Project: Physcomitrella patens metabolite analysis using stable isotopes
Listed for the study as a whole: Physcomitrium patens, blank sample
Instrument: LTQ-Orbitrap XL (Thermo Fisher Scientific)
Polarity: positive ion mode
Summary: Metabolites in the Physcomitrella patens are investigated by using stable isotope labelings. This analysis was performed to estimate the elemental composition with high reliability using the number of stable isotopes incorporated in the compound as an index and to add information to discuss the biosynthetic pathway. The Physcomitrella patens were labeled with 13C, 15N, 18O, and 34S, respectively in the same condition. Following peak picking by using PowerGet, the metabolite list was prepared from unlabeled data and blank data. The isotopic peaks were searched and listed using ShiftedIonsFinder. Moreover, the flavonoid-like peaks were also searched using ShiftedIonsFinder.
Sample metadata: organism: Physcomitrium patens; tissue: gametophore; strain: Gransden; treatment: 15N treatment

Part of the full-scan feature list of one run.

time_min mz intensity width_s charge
6.48 321.104 3.4e4 8 -
6.48 198.032 3.4e4 19 -
6.48 501.168 3.3e4 9 -
6.48 578.216 2.5e4 17 -
6.51 730.298 2.1e5 11 1
6.51 259.081 1.9e5 15 1
6.51 360.142 1.7e5 9 -
6.51 116.043 1.4e5 15 -
6.51 342.140 1.2e5 9 -
6.51 161.093 1.1e5 15 -
6.51 360.134 9.0e4 13 -
6.51 277.092 8.4e4 15 -
6.51 1287.946 8.1e4 9 2
6.51 325.106 8.1e4 13 -
6.51 360.167 6.2e4 15 -
6.51 1198.416 5.9e4 7 -
6.51 297.131 5.5e4 13 -
6.51 1072.415 5.3e4 9 -
6.51 1207.437 5.3e4 13 2
6.51 325.121 5.2e4 15 -
6.51 235.094 5.1e4 7 -
6.51 343.130 5.1e4 15 -
6.51 1036.375 4.7e4 7 -
6.51 386.166 4.6e4 15 -
6.51 365.105 4.4e4 32 -
6.51 1387.003 4.3e4 7 -
6.51 1297.463 4.1e4 7 -
6.51 487.145 4.1e4 8 -
6.51 360.128 3.8e4 24 -
6.51 343.116 3.7e4 15 -
6.51 702.246 3.4e4 19 -
6.51 188.628 3.4e4 21 -
6.51 360.174 2.9e4 21 -
6.51 578.201 2.8e4 12 -
6.51 360.180 2.8e4 19 -
6.51 1106.881 2.7e4 7 -
6.51 667.209 2.6e4 11 -
6.54 1369.474 1.8e5 9 1
6.54 667.230 1.3e5 20 1
6.54 1054.317 1.2e5 15 2
6.54 1215.442 1.2e5 11 2
6.54 198.097 9.9e4 19 -
6.54 1035.872 8.7e4 7 1
6.54 1206.929 8.0e4 7 1
6.54 611.203 7.7e4 9 -
6.54 271.081 6.9e4 9 -
6.54 1027.861 6.7e4 7 -
6.54 449.150 6.2e4 8 -
6.54 181.071 5.1e4 15 -
6.54 116.154 5.1e4 13 -
6.54 504.193 4.5e4 9 -
6.54 953.320 3.6e4 7 -
6.54 431.140 3.5e4 11 -
6.54 1312.465 3.0e4 9 -
6.54 882.753 2.6e4 13 -
6.54 954.844 2.6e4 7 -
6.57 712.701 1.8e5 17 -
6.57 970.346 1.1e5 11 1
6.57 221.061 1.1e5 8 -
6.57 360.139 1.1e5 15 -
6.57 357.099 1.0e5 10 -
6.57 312.124 9.4e4 10 -
6.57 269.087 7.1e4 11 -
6.57 180.087 7.0e4 21 -
6.57 272.088 5.2e4 10 -
6.57 275.079 4.8e4 8 -
6.57 563.177 4.5e4 12 -
6.57 325.103 4.3e4 15 -
6.57 1053.813 3.5e4 9 -
6.57 113.132 3.3e4 48 -
6.57 1313.974 3.0e4 8 -
6.57 1080.370 2.7e4 12 -
6.57 702.234 2.6e4 15 -
6.57 197.062 2.6e4 8 -
6.61 358.117 2.0e5 10 1
6.61 628.230 1.3e5 13 1
6.61 980.786 1.0e5 8 2
6.61 390.144 8.3e4 8 -
6.61 583.238 7.9e4 10 -
6.61 354.108 7.7e4 12 -
6.61 1080.269 7.6e4 19 1
6.61 474.167 7.3e4 10 -
6.61 234.020 7.1e4 10 -
6.61 376.107 7.1e4 10 -
6.61 1313.470 6.4e4 8 -
6.61 505.188 4.0e4 10 -
6.61 700.233 3.5e4 10 -
6.61 533.155 3.1e4 19 -
6.61 846.239 2.8e4 12 -
6.64 638.670 1.9e5 8 2
6.64 809.728 1.7e5 8 2
6.64 784.221 1.5e5 14 -
6.64 311.119 1.5e5 10 -
6.64 733.237 1.1e5 8 -
6.64 576.136 1.0e5 10 -
6.64 933.208 9.6e4 8 1
6.64 294.041 9.5e4 12 -
6.64 978.274 8.0e4 6 -
6.64 636.157 8.0e4 10 -
6.64 205.118 7.9e4 8 -
6.64 269.153 7.0e4 19 -
6.64 166.522 6.0e4 8 -
6.64 549.229 5.0e4 8 -
6.64 206.115 4.8e4 12 -
6.64 562.138 4.7e4 8 -
6.64 1126.338 4.5e4 14 -
6.64 591.092 4.4e4 8 -
6.64 310.122 4.2e4 10 -
6.64 709.198 3.9e4 24 -
6.64 283.132 3.6e4 8 -
6.64 297.055 3.6e4 8 -
6.64 520.170 3.5e4 8 -
6.64 237.110 3.0e4 6 -
6.64 369.086 3.0e4 12 -
6.67 717.260 1.0e5 10 1
6.67 367.082 8.8e4 19 1
6.67 360.162 8.4e4 8 -
6.67 565.193 4.4e4 8 -
6.67 1059.377 4.2e4 8 -
6.67 199.025 4.2e4 21 -
6.67 547.145 3.3e4 21 -
6.71 396.035 1.6e5 21 1
6.71 265.081 1.6e5 10 1
6.71 737.250 1.5e5 8 1
6.71 1206.438 1.0e5 26 -
6.71 1026.373 9.2e4 27 -
6.71 607.198 7.2e4 8 -
6.71 400.140 6.6e4 8 -
6.71 223.076 6.3e4 10 -
6.71 135.078 4.9e4 10 -
6.71 187.073 4.8e4 8 -
6.71 211.552 3.5e4 15 -
6.71 736.254 3.2e4 8 -
6.71 836.129 3.0e4 13 -
6.71 548.638 2.5e4 8 -
6.74 394.137 1.4e5 13 -
6.74 443.048 1.2e5 21 1
6.74 945.270 1.0e5 13 1
6.74 622.168 6.9e4 8 2
6.74 589.224 6.8e4 8 -
6.74 547.200 4.8e4 8 -
6.74 272.134 4.5e4 8 -
6.74 442.041 4.4e4 19 -
6.74 837.137 4.0e4 13 -
6.74 240.052 3.6e4 21 -
6.74 488.065 3.2e4 17 -
6.74 319.114 3.0e4 9 -
6.74 391.146 2.5e4 13 -
6.78 280.051 1.3e5 13 2
6.78 451.110 1.3e5 11 2
6.78 603.153 1.2e5 13 1
6.78 495.020 9.2e4 19 1
6.78 558.088 7.2e4 13 1
6.78 486.031 5.6e4 19 -
6.78 543.132 4.9e4 11 -
6.78 900.205 4.5e4 11 1
6.78 550.234 4.1e4 11 -
6.81 829.283 1.4e5 13 1
6.81 220.040 3.8e4 11 -
6.81 1188.426 3.6e4 13 1
6.81 433.020 2.9e4 18 -
6.81 179.104 2.8e4 7 -
6.81 532.136 2.7e4 17 2
6.85 141.959 1.8e5 19 -
6.85 649.219 1.7e5 13 1
6.85 442.104 1.1e5 13 -
6.85 297.090 6.9e4 9 -
6.85 927.260 5.0e4 13 -
6.85 224.076 4.9e4 21 -
6.85 613.163 2.5e4 13 -
6.89 242.087 1.4e5 19 1
6.89 270.118 1.3e5 15 1
6.89 186.956 7.1e4 25 -
6.89 361.077 7.0e4 16 -
6.89 276.970 5.5e4 17 -
6.89 765.206 5.1e4 11 1
6.89 325.134 4.9e4 11 -
6.89 250.051 3.7e4 17 -
6.89 239.935 3.0e4 13 -
6.89 191.954 2.8e4 17 -
6.89 227.035 2.6e4 13 -
6.93 198.089 2.0e5 9 -
6.93 265.094 6.2e4 25 -
6.93 562.125 4.3e4 14 -
6.93 339.129 4.3e4 12 -
6.93 716.283 3.3e4 9 -
6.93 209.964 3.3e4 15 -
6.93 357.139 2.9e4 9 -
6.96 239.035 2.0e5 10 -
6.96 234.106 1.9e5 8 -
6.96 232.090 1.8e5 8 -
6.96 275.079 1.5e5 8 -
6.96 272.088 1.2e5 8 -
6.96 235.998 1.0e5 6 -
6.96 991.336 9.4e4 14 1
6.96 288.977 6.8e4 10 -
6.99 237.006 1.9e5 8 -
6.99 492.193 1.9e5 10 -
6.99 154.107 9.7e4 8 -
6.99 235.058 9.1e4 8 -
